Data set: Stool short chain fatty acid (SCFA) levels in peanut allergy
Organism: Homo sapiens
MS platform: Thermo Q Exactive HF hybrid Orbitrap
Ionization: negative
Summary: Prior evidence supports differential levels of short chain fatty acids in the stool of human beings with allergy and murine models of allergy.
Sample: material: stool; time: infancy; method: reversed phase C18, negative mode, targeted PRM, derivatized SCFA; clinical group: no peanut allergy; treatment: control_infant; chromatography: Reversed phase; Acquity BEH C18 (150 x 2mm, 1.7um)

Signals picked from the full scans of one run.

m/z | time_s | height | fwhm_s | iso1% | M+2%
256.9374 | 302 | 4.9e3 | 6 | - | -
471.0779 | 303 | 2.5e4 | 3 | 22 | -
181.0159 | 303 | 1.1e4 | 8 | - | -
243.0108 | 303 | 7.1e3 | 9 | - | -
222.9194 | 303 | 6.0e3 | 4 | - | -
154.9458 | 303 | 5.4e3 | 6 | - | -
363.8764 | 303 | 5.2e3 | 4 | - | -
455.0525 | 303 | 1.2e4 | 3 | - | -
207.9842 | 303 | 8.2e3 | 9 | - | -
288.9015 | 303 | 5.7e3 | 4 | - | -
414.8907 | 303 | 5.7e3 | 8 | - | -
417.0407 | 303 | 6.6e3 | 2 | - | -
362.9032 | 303 | 6.4e3 | 2 | - | -
196.9435 | 303 | 5.9e3 | 9 | - | -
453.9757 | 303 | 5.5e3 | 2 | - | -
174.9966 | 303 | 2.5e4 | 5 | - | -
235.9905 | 303 | 1.7e4 | 5 | - | -
334.1164 | 303 | 9.3e3 | 3 | - | -
318.8755 | 303 | 4.8e3 | 2 | - | -
445.8322 | 304 | 7.0e3 | 7 | - | -
383.8522 | 304 | 5.7e3 | 8 | - | -
393.8502 | 304 | 5.2e3 | 2 | - | -
211.9080 | 304 | 5.1e3 | 3 | - | -
228.9603 | 304 | 9.5e3 | 67 | - | -
183.9127 | 304 | 6.8e3 | 9 | - | -
263.8897 | 304 | 6.8e3 | 8 | - | -
326.8549 | 304 | 5.8e3 | 4 | - | -
214.9703 | 304 | 5.0e3 | 2 | - | -
222.8859 | 305 | 7.1e3 | 6 | - | -
318.9527 | 305 | 6.1e3 | 5 | - | -
257.8195 | 305 | 5.6e3 | 4 | - | -
272.9447 | 305 | 5.4e3 | 3 | - | -
232.7641 | 305 | 7.6e3 | 26 | - | -
166.0138 | 305 | 6.7e3 | 3 | - | -
199.9210 | 305 | 5.1e3 | 3 | - | -
334.8813 | 306 | 6.6e3 | 4 | - | -
199.8993 | 307 | 1.4e4 | 5 | - | -
155.0706 | 307 | 6.0e3 | 12 | - | -
215.9265 | 307 | 4.9e3 | 4 | - | -
235.8617 | 307 | 1.6e4 | 10 | - | -
365.8898 | 307 | 8.8e3 | 3 | - | -
226.9006 | 307 | 6.5e3 | 15 | - | -
365.9029 | 307 | 6.2e3 | 4 | - | -
303.9504 | 307 | 6.1e3 | 5 | - | -
277.9070 | 307 | 4.9e3 | 3 | - | -
174.9141 | 307 | 2.4e4 | 4 | - | -
180.9293 | 307 | 1.2e4 | 10 | - | -
187.9341 | 307 | 8.4e3 | 33 | - | -
276.9226 | 307 | 6.8e3 | 23 | - | -
345.8649 | 307 | 6.0e3 | 7 | - | -
169.0864 | 307 | 5.2e3 | 4 | - | -
230.7663 | 307 | 5.1e3 | 3 | - | -
274.9607 | 307 | 5.0e3 | 7 | - | -
190.9042 | 307 | 8.9e3 | 3 | - | -
192.9324 | 307 | 6.4e3 | 34 | - | -
400.9101 | 307 | 6.4e3 | 3 | - | -
237.9562 | 307 | 6.3e3 | 4 | - | -
197.0428 | 307 | 5.9e3 | 7 | - | -
433.8375 | 307 | 4.9e3 | 5 | - | -
401.8833 | 308 | 6.5e3 | 4 | - | -
324.9087 | 308 | 4.9e3 | 4 | - | -
153.0298 | 308 | 4.9e3 | 4 | - | -
207.0661 | 308 | 9.1e3 | 3 | - | -
237.8977 | 308 | 8.7e3 | 52 | - | -
155.8734 | 308 | 7.6e3 | 5 | - | -
271.9024 | 308 | 6.2e3 | 8 | - | -
224.8829 | 308 | 5.5e3 | 5 | - | -
168.9197 | 308 | 5.3e3 | 4 | - | -
186.8876 | 308 | 4.9e3 | 2 | - | -
174.9152 | 308 | 2.0e4 | 2 | - | -
217.9587 | 308 | 1.2e4 | 3 | - | -
186.9335 | 308 | 6.5e3 | 10 | - | -
162.9818 | 308 | 6.4e3 | 4 | - | -
363.8894 | 308 | 5.6e3 | 3 | - | -
220.9128 | 308 | 5.3e3 | 5 | - | -
156.9246 | 309 | 6.7e3 | 8 | - | -
213.8875 | 309 | 5.8e3 | 6 | - | -
255.8225 | 309 | 5.0e3 | 4 | - | -
174.9965 | 309 | 2.3e4 | 4 | - | -
235.9904 | 309 | 1.6e4 | 4 | - | -
222.9157 | 309 | 7.2e3 | 38 | - | -
249.9052 | 309 | 6.3e3 | 6 | - | -
236.9124 | 309 | 6.1e3 | 23 | - | -
347.1116 | 309 | 6.1e3 | 3 | - | -
198.9224 | 309 | 5.6e3 | 14 | - | -
228.9942 | 309 | 7.1e3 | 30 | - | -
378.0756 | 309 | 6.2e3 | 2 | - | -
243.0112 | 309 | 5.8e3 | 3 | - | -
281.8553 | 309 | 8.5e3 | 9 | - | -
389.9415 | 309 | 7.5e3 | 4 | - | -
158.8924 | 309 | 5.9e3 | 20 | - | -
363.8765 | 309 | 5.7e3 | 5 | - | -
194.9664 | 309 | 5.5e3 | 3 | - | -
240.9248 | 309 | 5.1e3 | 3 | - | -
467.0417 | 310 | 2.1e4 | 3 | - | -
361.0563 | 310 | 1.1e4 | 3 | - | -
323.0348 | 310 | 1.0e4 | 3 | - | -
383.0288 | 310 | 6.6e3 | 1 | - | -
264.9097 | 310 | 5.9e3 | 8 | - | -
434.8739 | 310 | 5.3e3 | 2 | - | -
364.9730 | 310 | 5.2e3 | 3 | - | -
475.9894 | 310 | 2.7e4 | 4 | - | -
361.9678 | 310 | 1.9e4 | 5 | - | -
361.0468 | 310 | 1.8e4 | 3 | - | -
397.9730 | 310 | 1.5e4 | 4 | - | -
348.0568 | 310 | 1.4e4 | 4 | - | -
430.9913 | 310 | 7.7e3 | 4 | - | -
226.1106 | 310 | 7.5e3 | 5 | - | -
311.8525 | 310 | 6.6e3 | 2 | - | -
230.7664 | 310 | 5.6e3 | 2 | - | -
192.8901 | 310 | 5.3e3 | 3 | - | -
363.0042 | 310 | 5.1e3 | 3 | - | -
359.9700 | 310 | 2.7e4 | 4 | - | -
461.0250 | 310 | 2.7e4 | 4 | - | -
321.0377 | 310 | 2.5e4 | 4 | - | -
389.0255 | 310 | 1.5e4 | 3 | - | -
242.8764 | 310 | 6.7e3 | 10 | - | -
250.8844 | 310 | 6.6e3 | 6 | - | -
244.9605 | 310 | 5.8e3 | 2 | - | -
231.8715 | 310 | 5.5e3 | 1 | - | -
196.9435 | 310 | 5.0e3 | 6 | - | -
199.8992 | 311 | 1.4e4 | 2 | - | -
387.9443 | 311 | 1.3e4 | 4 | - | -
394.0405 | 311 | 8.1e3 | 3 | - | -
254.9418 | 311 | 6.5e3 | 12 | - | -
396.9544 | 311 | 5.8e3 | 2 | - | -
216.9372 | 311 | 5.1e3 | 4 | - | -
192.9707 | 311 | 8.3e3 | 49 | - | -
344.9797 | 311 | 7.4e3 | 12 | - | -
174.9144 | 311 | 2.3e4 | 4 | - | -
464.8794 | 311 | 7.4e3 | 22 | - | -
365.0044 | 311 | 6.0e3 | 3 | - | -
256.9375 | 311 | 5.2e3 | 5 | - | -
288.9016 | 311 | 4.8e3 | 4 | - | -
421.8430 | 311 | 6.9e3 | 2 | - | -
345.8649 | 311 | 6.6e3 | 19 | - | -
463.8968 | 311 | 5.7e3 | 6 | - | -
154.9458 | 311 | 5.7e3 | 2 | - | -
255.9222 | 312 | 8.7e3 | 35 | - | -
284.9549 | 312 | 5.6e3 | 3 | - | -
363.8899 | 312 | 6.1e3 | 7 | - | -
219.8625 | 312 | 5.3e3 | 2 | - | -
377.8446 | 312 | 9.1e3 | 10 | - | -
385.9397 | 312 | 7.7e3 | 57 | - | -
354.8971 | 312 | 6.5e3 | 9 | - | -
215.9265 | 312 | 6.1e3 | 4 | - | -
309.1211 | 312 | 5.9e3 | 3 | - | -
188.9488 | 312 | 5.3e3 | 3 | - | -
161.8934 | 312 | 5.2e3 | 11 | - | -
255.8224 | 312 | 5.2e3 | 2 | - | -
200.9978 | 313 | 1.2e4 | 48 | - | -
180.8123 | 313 | 8.4e3 | 12 | - | -
228.9636 | 313 | 7.5e3 | 32 | - | -
265.0946 | 313 | 6.5e3 | 2 | - | -
231.8714 | 313 | 5.4e3 | 4 | - | -
189.0166 | 313 | 5.4e3 | 3 | - | -
210.9291 | 313 | 5.3e3 | 3 | - | -
270.9490 | 313 | 4.8e3 | 3 | - | -
358.0883 | 313 | 6.1e3 | 2 | - | -
384.8631 | 313 | 5.4e3 | 4 | - | -
280.1056 | 313 | 2.6e4 | 3 | - | -
343.1014 | 313 | 7.8e3 | 2 | - | -
256.9375 | 313 | 5.3e3 | 4 | - | -
272.9447 | 313 | 4.8e3 | 3 | - | -
243.0109 | 314 | 6.7e3 | 6 | - | -
234.7616 | 314 | 4.9e3 | 5 | - | -
199.8991 | 314 | 1.5e4 | 2 | - | -
181.0159 | 314 | 1.1e4 | 6 | - | -
261.8928 | 314 | 8.7e3 | 36 | - | -
207.9844 | 314 | 7.6e3 | 12 | - | -
169.0501 | 314 | 7.3e3 | 31 | - | -
356.9415 | 314 | 6.9e3 | 32 | - | -
390.8928 | 314 | 5.4e3 | 11 | - | -
185.0427 | 314 | 5.4e3 | 8 | - | -
423.8439 | 314 | 6.6e3 | 17 | - | -
271.9249 | 314 | 6.1e3 | 10 | - | -
164.8949 | 314 | 6.0e3 | 8 | - | -
169.0865 | 314 | 5.2e3 | 2 | - | -
174.9967 | 314 | 2.4e4 | 6 | - | -
235.9906 | 314 | 1.6e4 | 6 | - | -
168.9054 | 314 | 6.4e3 | 3 | - | -
311.8525 | 314 | 6.0e3 | 8 | - | -
334.8812 | 314 | 5.6e3 | 9 | - | -
306.8594 | 314 | 5.5e3 | 2 | - | -
226.1107 | 314 | 5.1e3 | 6 | - | -
360.1058 | 315 | 1.1e4 | 6 | - | -
365.8899 | 315 | 1.1e4 | 17 | - | -
352.9200 | 315 | 6.8e3 | 8 | - | -
324.9087 | 315 | 6.5e3 | 8 | - | -
226.9115 | 315 | 5.2e3 | 2 | - | -
391.8889 | 315 | 5.1e3 | 3 | - | -
166.0133 | 315 | 7.2e3 | 3 | - | -
288.9152 | 315 | 6.9e3 | 9 | - | -
237.9078 | 315 | 5.1e3 | 4 | - | -
401.8835 | 315 | 4.8e3 | 3 | - | -
421.8432 | 315 | 5.9e3 | 7 | - | -
156.9246 | 315 | 5.0e3 | 2 | - | -
155.8734 | 316 | 6.4e3 | 30 | - | -
226.9008 | 316 | 5.8e3 | 20 | - | -
240.9249 | 316 | 5.7e3 | 6 | - | -
237.9562 | 316 | 5.4e3 | 2 | - | -
171.0195 | 316 | 1.1e4 | 10 | - | -
250.9160 | 316 | 5.2e3 | 3 | - | -
184.8953 | 316 | 5.0e3 | 3 | - | -
366.9314 | 316 | 7.3e3 | 41 | - | -
274.9608 | 316 | 6.6e3 | 25 | - | -
189.8703 | 316 | 6.5e3 | 6 | - | -
290.8740 | 316 | 5.7e3 | 14 | - | -
219.8626 | 316 | 5.7e3 | 5 | - | -
189.8886 | 316 | 5.1e3 | 4 | - | -
282.0737 | 317 | 1.4e4 | 3 | - | -
488.8952 | 317 | 5.3e3 | 7 | - | -
411.8821 | 317 | 5.0e3 | 5 | - | -
294.1102 | 317 | 1.3e4 | 3 | - | -
190.9043 | 317 | 5.8e3 | 8 | - | -
295.9058 | 317 | 5.5e3 | 12 | - | -
228.9030 | 318 | 9.4e3 | 9 | - | -
222.8859 | 318 | 6.6e3 | 18 | - | -
174.9141 | 318 | 2.3e4 | 5 | - | -
235.8615 | 318 | 1.6e4 | 17 | - | -
199.8993 | 318 | 1.2e4 | 5 | - | -
168.9054 | 318 | 6.1e3 | 1 | - | -
160.9148 | 318 | 5.9e3 | 9 | - | -
169.0864 | 318 | 5.4e3 | 2 | - | -
332.9328 | 318 | 5.0e3 | 4 | - | -
362.9033 | 318 | 4.9e3 | 6 | - | -
195.0296 | 318 | 7.3e3 | 3 | - | -
481.8775 | 318 | 5.2e3 | 7 | - | -
384.8852 | 318 | 5.0e3 | 6 | - | -
240.9031 | 318 | 5.4e3 | 2 | - | -
244.9605 | 318 | 5.0e3 | 5 | - | -
183.9127 | 319 | 6.6e3 | 19 | - | -
186.9336 | 319 | 6.0e3 | 13 | - | -
283.9546 | 319 | 5.2e3 | 7 | - | -
166.9261 | 319 | 2.5e4 | 63 | - | -
156.9246 | 319 | 6.4e3 | 3 | - | -
418.8467 | 319 | 7.1e3 | 2 | - | -
284.9549 | 319 | 5.5e3 | 4 | - | -
281.8553 | 319 | 5.1e3 | 3 | - | -
376.9046 | 319 | 5.9e3 | 8 | - | -
207.9843 | 320 | 6.9e3 | 6 | - | -
174.9966 | 320 | 2.2e4 | 5 | - | -
235.9905 | 320 | 1.4e4 | 5 | - | -
199.8993 | 320 | 1.2e4 | 2 | - | -
181.0159 | 320 | 1.1e4 | 5 | - | -
243.0106 | 320 | 6.3e3 | 5 | - | -
168.9197 | 320 | 6.1e3 | 18 | - | -
168.9055 | 320 | 7.6e3 | 4 | - | -
355.8940 | 320 | 7.5e3 | 29 | - | -
363.8892 | 320 | 6.4e3 | 2 | - | -
168.0021 | 321 | 9.4e3 | 15 | - | -
222.9617 | 321 | 9.3e3 | 49 | - | -
180.8128 | 321 | 8.2e3 | 14 | - | -
308.9076 | 321 | 7.1e3 | 12 | - | -
323.9388 | 321 | 6.2e3 | 14 | - | -
447.9103 | 321 | 5.4e3 | 12 | - | -
288.9015 | 321 | 4.9e3 | 7 | - | -
318.9527 | 321 | 7.7e3 | 28 | - | -
182.9881 | 321 | 5.2e3 | 3 | - | -
301.0796 | 321 | 1.2e4 | 3 | - | -
344.9797 | 321 | 5.8e3 | 4 | - | -
274.0606 | 321 | 5.2e3 | 3 | - | -
268.1136 | 322 | 1.3e4 | 3 | - | -
384.8632 | 322 | 6.7e3 | 10 | - | -
483.8550 | 322 | 5.3e3 | 3 | - | -
320.8647 | 322 | 5.0e3 | 4 | - | -
420.2739 | 322 | 1.3e4 | 3 | - | -
250.8844 | 322 | 5.7e3 | 12 | - | -
393.8505 | 322 | 5.6e3 | 2 | - | -
366.8704 | 322 | 5.2e3 | 2 | - | -
292.8708 | 322 | 5.0e3 | 6 | - | -
199.8992 | 322 | 1.4e4 | 3 | - | -
265.0947 | 322 | 8.8e3 | 4 | - | -
159.8862 | 322 | 6.3e3 | 14 | - | -
230.7664 | 322 | 5.5e3 | 4 | - | -
363.8766 | 322 | 5.3e3 | 4 | - | -
475.8607 | 322 | 4.8e3 | 8 | - | -
226.1107 | 323 | 5.7e3 | 2 | - | -
165.9300 | 323 | 5.3e3 | 4 | - | -
289.8908 | 323 | 5.1e3 | 1 | - | -
318.0407 | 323 | 2.5e4 | 3 | - | -
240.9248 | 323 | 5.2e3 | 3 | - | -
158.8924 | 323 | 5.3e3 | 4 | - | -
194.9664 | 323 | 5.2e3 | 3 | - | -
186.8877 | 323 | 5.0e3 | 5 | - | -
323.9098 | 323 | 6.0e3 | 15 | - | -
263.8898 | 323 | 5.7e3 | 18 | - | -
199.0022 | 324 | 9.3e3 | 20 | - | -
280.9387 | 324 | 5.6e3 | 2 | - | -
164.8950 | 324 | 5.5e3 | 7 | - | -
290.9496 | 324 | 4.9e3 | 2 | - | -
288.9152 | 324 | 5.4e3 | 7 | - | -
204.9367 | 324 | 5.0e3 | 6 | - | -
211.9080 | 324 | 5.0e3 | 1 | - | -
220.9129 | 324 | 4.8e3 | 2 | - | -
199.8993 | 324 | 1.2e4 | 3 | - | -
354.8971 | 324 | 7.2e3 | 8 | - | -
166.0137 | 324 | 6.3e3 | 6 | - | -
359.8533 | 324 | 5.5e3 | 7 | - | -
265.9282 | 324 | 4.9e3 | 6 | - | -
215.0098 | 324 | 2.6e4 | 1 | - | -
174.9977 | 324 | 1.8e4 | 3 | - | -
178.9937 | 324 | 7.2e3 | 46 | - | -
196.9436 | 324 | 6.1e3 | 11 | - | -
303.9326 | 324 | 5.7e3 | 6 | - | -
215.9265 | 324 | 5.4e3 | 10 | - | -
189.8886 | 324 | 5.0e3 | 2 | - | -
341.9062 | 324 | 5.0e3 | 5 | - | -
311.8524 | 324 | 4.9e3 | 2 | - | -
168.9233 | 325 | 1.4e4 | 49 | - | -
235.9922 | 325 | 1.1e4 | 5 | - | -
225.0620 | 325 | 6.7e3 | 13 | - | -
326.8550 | 325 | 5.4e3 | 8 | - | -
223.0473 | 325 | 9.8e3 | 3 | - | -
171.9405 | 325 | 5.4e3 | 6 | - | -
287.9132 | 325 | 5.3e3 | 7 | - | -
240.9249 | 325 | 5.0e3 | 2 | - | -
207.0120 | 326 | 9.8e3 | 4 | - | -
174.9959 | 326 | 2.1e4 | 4 | - | -
235.9894 | 326 | 1.3e4 | 4 | - | -
339.0938 | 326 | 6.5e3 | 3 | - | -
240.9032 | 326 | 5.4e3 | 3 | - | -
199.8991 | 326 | 1.4e4 | 4 | - | -
360.0516 | 326 | 1.4e4 | 5 | - | -
187.9341 | 326 | 7.3e3 | 21 | - | -
481.8775 | 326 | 5.9e3 | 2 | - | -
401.8833 | 326 | 5.0e3 | 4 | - | -
282.8802 | 327 | 5.0e3 | 4 | - | -
249.0311 | 327 | 5.2e3 | 4 | - | -
216.9371 | 327 | 5.5e3 | 2 | - | -
190.9042 | 327 | 5.3e3 | 6 | - | -
292.0558 | 328 | 1.0e4 | 3 | - | -
287.0639 | 328 | 1.3e4 | 3 | - | -
363.8893 | 328 | 6.1e3 | 6 | - | -
232.0595 | 328 | 5.7e3 | 2 | - | -
224.8830 | 328 | 5.7e3 | 4 | - | -
166.0138 | 328 | 6.6e3 | 3 | - | -
400.9101 | 328 | 7.5e3 | 20 | - | -
300.9196 | 328 | 6.9e3 | 2 | - | -
488.8952 | 328 | 6.0e3 | 9 | - | -
433.8375 | 328 | 5.5e3 | 2 | - | -
209.8336 | 329 | 6.1e3 | 2 | - | -
260.0447 | 329 | 5.7e3 | 2 | - | -
240.9250 | 329 | 5.4e3 | 1 | - | -
177.9518 | 329 | 5.1e3 | 6 | - | -
174.9142 | 329 | 2.4e4 | 4 | - | -
180.8129 | 329 | 1.0e4 | 4 | - | -
154.9458 | 329 | 5.8e3 | 6 | - | -
325.9070 | 329 | 7.3e3 | 22 | - | -
230.9000 | 329 | 6.1e3 | 10 | - | -
296.8908 | 329 | 6.1e3 | 32 | - | -
155.0707 | 329 | 5.1e3 | 9 | - | -
180.0850 | 329 | 1.6e4 | 2 | - | -
249.0319 | 329 | 7.7e3 | 2 | - | -
457.1423 | 329 | 6.2e3 | 1 | - | -
390.8925 | 329 | 5.6e3 | 3 | - | -
308.9074 | 329 | 5.4e3 | 2 | - | -
156.9246 | 329 | 5.2e3 | 6 | - | -
173.0814 | 330 | 2.2e4 | 15 | - | -
182.0476 | 330 | 8.5e3 | 9 | - | -
259.9197 | 330 | 6.1e3 | 4 | - | -
384.8630 | 330 | 6.0e3 | 3 | - | -
256.9374 | 330 | 4.8e3 | 12 | - | -
314.9357 | 330 | 1.9e4 | 9 | - | -
166.9427 | 330 | 7.5e3 | 29 | - | -
362.9417 | 330 | 7.3e3 | 36 | - | -
249.9052 | 330 | 6.5e3 | 20 | - | -
395.9619 | 330 | 5.6e3 | 4 | - | -
317.8927 | 330 | 5.4e3 | 8 | - | -
377.8677 | 330 | 5.3e3 | 11 | - | -
168.0021 | 330 | 5.3e3 | 5 | - | -
438.8747 | 330 | 7.4e3 | 33 | - | -
334.8811 | 330 | 6.1e3 | 4 | - | -
193.9319 | 330 | 5.6e3 | 2 | - | -
254.9419 | 331 | 6.3e3 | 14 | - | -
244.0407 | 331 | 1.5e4 | 10 | - | -
226.0469 | 331 | 6.7e3 | 6 | - | -
410.8133 | 331 | 5.3e3 | 4 | - | -
216.9371 | 331 | 5.3e3 | 2 | - | -
371.1215 | 331 | 1.8e4 | 4 | - | -
186.9335 | 331 | 5.8e3 | 2 | - | -
220.9128 | 331 | 5.6e3 | 2 | - | -
171.9405 | 331 | 5.4e3 | 3 | - | -
264.0743 | 331 | 8.3e3 | 10 | - | -
421.8430 | 331 | 8.3e3 | 11 | - | -
415.8674 | 331 | 7.9e3 | 13 | - | -
271.9249 | 331 | 6.7e3 | 8 | - | -
243.0107 | 331 | 6.6e3 | 13 | - | -
326.8549 | 331 | 6.1e3 | 7 | - | -
482.8126 | 331 | 5.1e3 | 2 | - | -
344.1025 | 332 | 9.5e3 | 4 | - | -
280.9277 | 332 | 9.0e3 | 11 | - | -
345.8648 | 332 | 5.7e3 | 11 | - | -
222.8859 | 332 | 5.6e3 | 1 | - | -
218.9634 | 332 | 5.4e3 | 6 | - | -
174.9962 | 332 | 2.4e4 | 6 | - | -
309.1291 | 332 | 2.1e4 | 4 | - | -
235.9899 | 332 | 1.5e4 | 5 | - | -
306.9039 | 332 | 1.2e4 | 9 | - | -
181.0154 | 332 | 1.1e4 | 6 | - | -
